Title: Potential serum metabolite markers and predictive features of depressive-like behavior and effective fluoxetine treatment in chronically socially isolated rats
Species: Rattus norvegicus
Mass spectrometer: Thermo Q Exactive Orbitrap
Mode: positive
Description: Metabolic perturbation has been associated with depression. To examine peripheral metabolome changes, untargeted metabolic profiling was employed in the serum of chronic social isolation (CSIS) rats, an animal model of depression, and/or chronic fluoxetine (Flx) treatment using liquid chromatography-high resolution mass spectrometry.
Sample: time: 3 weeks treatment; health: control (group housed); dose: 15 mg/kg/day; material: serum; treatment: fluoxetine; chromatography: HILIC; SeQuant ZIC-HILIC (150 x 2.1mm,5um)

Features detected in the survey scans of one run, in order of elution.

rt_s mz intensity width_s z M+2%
14 81.0447 5.7e6 20 1 1
14 84.0635 2.7e6 18 - -
53 83.0602 6.6e7 34 - -
53 429.3715 2.6e7 10 1 5
53 369.3506 2.5e7 10 1 4
53 669.5583 4.8e6 10 - -
53 367.3349 3.8e6 10 1 -
53 722.6052 3.7e6 10 1 -
53 738.6002 3.4e6 10 1 -
53 447.3820 2.5e6 10 1 -
53 445.3662 2.0e6 10 1 -
53 671.5727 1.9e6 10 1 -
53 754.5943 1.5e6 10 - -
56 301.2155 3.5e6 13 1 -
56 315.2312 2.9e6 20 - -
56 228.1955 2.9e6 13 1 -
56 118.0649 2.6e6 13 - -
56 303.2310 1.6e6 10 - -
63 99.0803 2.1e6 13 - -
63 179.1176 1.6e6 10 - -
66 210.1484 2.7e6 14 - -
66 104.1068 1.5e6 14 - -
70 152.1067 1.1e7 10 - -
70 254.0936 2.2e6 21 1 31
80 202.0859 3.6e6 14 1 -
84 240.0779 7.6e6 14 1 33
84 210.1119 5.8e6 14 - -
84 268.1534 3.2e6 21 - -
84 357.2777 3.0e6 10 - -
84 240.1586 2.2e6 17 - -
87 130.0649 1.7e6 20 - -
93 123.0549 7.8e7 13 1 -
93 426.3202 1.6e7 10 1 -
93 118.0648 6.0e6 13 - -
93 355.2620 5.4e6 10 1 -
93 373.2725 5.3e6 10 - -
93 180.0649 4.8e6 16 - -
93 162.0545 4.6e6 10 - -
93 84.0635 2.9e6 20 - -
93 174.0544 2.6e6 13 - -
